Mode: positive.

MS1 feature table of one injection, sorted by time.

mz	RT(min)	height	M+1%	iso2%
147.957	18.52	2.2e1	-	-
403.752	18.52	1.5e1	-	-
449.804	18.52	1.1e1	-	-
407.762	18.52	1.1e1	-	-
440.796	18.52	6.1e0	-	-
495.776	18.52	6.1e0	-	-
244.898	18.53	7.1e0	-	-
409.748	18.53	5.1e0	-	-
130.976	18.55	3.0e1	-	-
291.840	18.55	1.0e1	-	-
176.981	18.57	5.1e0	-	-
146.962	18.59	1.7e1	-	-
135.953	18.59	1.2e1	-	-
343.834	18.59	8.1e0	-	-
684.627	18.59	7.1e0	-	-
389.821	18.59	3.0e0	-	-
138.982	18.60	1.2e1	-	-
195.927	18.60	1.0e1	-	-
281.072	18.62	1.5e1	-	-
182.973	18.64	3.2e1	-	-
185.994	18.64	1.6e1	-	-
301.875	18.65	1.6e1	-	-
308.899	18.65	8.1e0	-	-
304.866	18.67	1.6e1	-	-
300.872	18.67	1.6e1	-	-
444.785	18.67	9.1e0	-	-
345.830	18.69	4.1e0	-	-
125.976	18.70	1.7e1	-	-
103.968	18.70	1.2e1	-	-
126.972	18.70	1.1e1	-	-
110.983	18.72	1.0e1	-	-
406.768	18.76	1.3e1	-	-
158.012	18.76	6.1e0	-	-
606.681	18.76	6.1e0	-	-
112.962	18.76	6.1e0	-	-
567.697	18.76	4.1e0	-	-
140.963	18.77	1.9e1	-	-
341.838	18.77	1.3e1	-	-
265.890	18.77	1.3e1	-	-
179.082	18.77	7.1e0	-	-
146.073	18.77	5.6e0	-	-
224.077	18.77	4.1e0	-	-
297.097	18.79	2.6e1	-	-
379.868	18.79	9.1e0	-	-
113.944	18.79	8.0e0	-	-
179.004	18.79	4.6e0	-	-
384.872	18.81	1.1e1	-	-
256.871	18.81	8.1e0	-	-
195.925	18.82	1.5e1	-	-
112.968	18.82	8.3e0	-	-
441.778	18.82	6.1e0	-	-
359.844	18.82	5.1e0	-	-
377.882	18.84	8.1e0	-	-
411.786	18.84	7.1e0	-	-
432.767	18.84	5.1e0	-	-
159.975	18.87	1.5e1	-	-
425.790	18.87	5.1e0	-	-
267.932	18.87	4.1e0	-	-
410.807	18.89	8.1e0	-	-
100.512	18.89	4.1e0	-	-
161.982	18.91	1.4e1	-	-
289.842	18.93	1.2e1	-	-
146.967	18.94	1.3e1	-	-
149.030	18.94	5.1e0	-	-
115.973	18.96	2.3e1	-	-
380.871	18.96	1.3e1	-	-
135.953	18.96	1.3e1	-	-
384.862	18.96	1.2e1	-	-
103.972	18.96	1.1e1	-	-
126.978	18.98	1.0e1	-	-
282.079	18.98	6.0e0	-	-
225.001	18.98	3.0e0	-	-
110.984	18.99	9.1e0	-	-
300.881	18.99	9.1e0	-	-
344.908	18.99	7.1e0	-	-
100.981	18.99	7.1e0	-	-
143.000	19.01	3.2e1	-	-
138.981	19.01	1.2e1	-	-
221.099	19.01	1.1e1	-	-
179.000	19.01	6.1e0	-	-
101.103	19.01	3.0e0	-	-
140.964	19.03	1.8e1	-	-
329.869	19.03	4.1e0	-	-
124.968	19.04	7.1e0	-	-
403.837	19.04	5.9e0	-	-
128.041	19.06	1.0e1	-	-
183.977	19.06	8.1e0	-	-
112.961	19.06	6.1e0	-	-
144.973	19.08	1.5e1	-	-
223.993	19.08	6.1e0	-	-
391.301	19.11	3.0e0	-	-
343.829	19.13	1.0e1	-	-
306.907	19.13	1.0e1	-	-
382.857	19.13	9.1e0	-	-
404.788	19.15	1.2e1	-	-
155.982	19.15	1.0e1	-	-
221.092	19.16	1.1e1	-	-
111.979	19.16	3.0e0	-	-
289.850	19.18	1.6e1	-	-
100.963	19.18	1.1e1	-	-
116.959	19.21	1.6e1	-	-
548.670	19.23	7.2e0	-	-
260.903	19.23	7.1e0	-	-
282.070	19.25	8.7e0	-	-
113.969	19.27	1.7e1	-	-
146.966	19.27	1.4e1	-	-
223.081	19.27	1.3e1	-	-
124.965	19.27	1.0e1	-	-
161.979	19.28	1.4e1	-	-
154.979	19.30	2.4e1	-	-
297.097	19.30	2.3e1	-	-
108.970	19.30	9.1e0	-	-
195.922	19.32	9.8e0	-	-
178.998	19.32	6.1e0	-	-
156.975	19.33	6.1e0	-	-
135.951	19.35	1.2e1	-	-
113.973	19.38	1.0e1	-	-
267.917	19.40	6.0e0	-	-
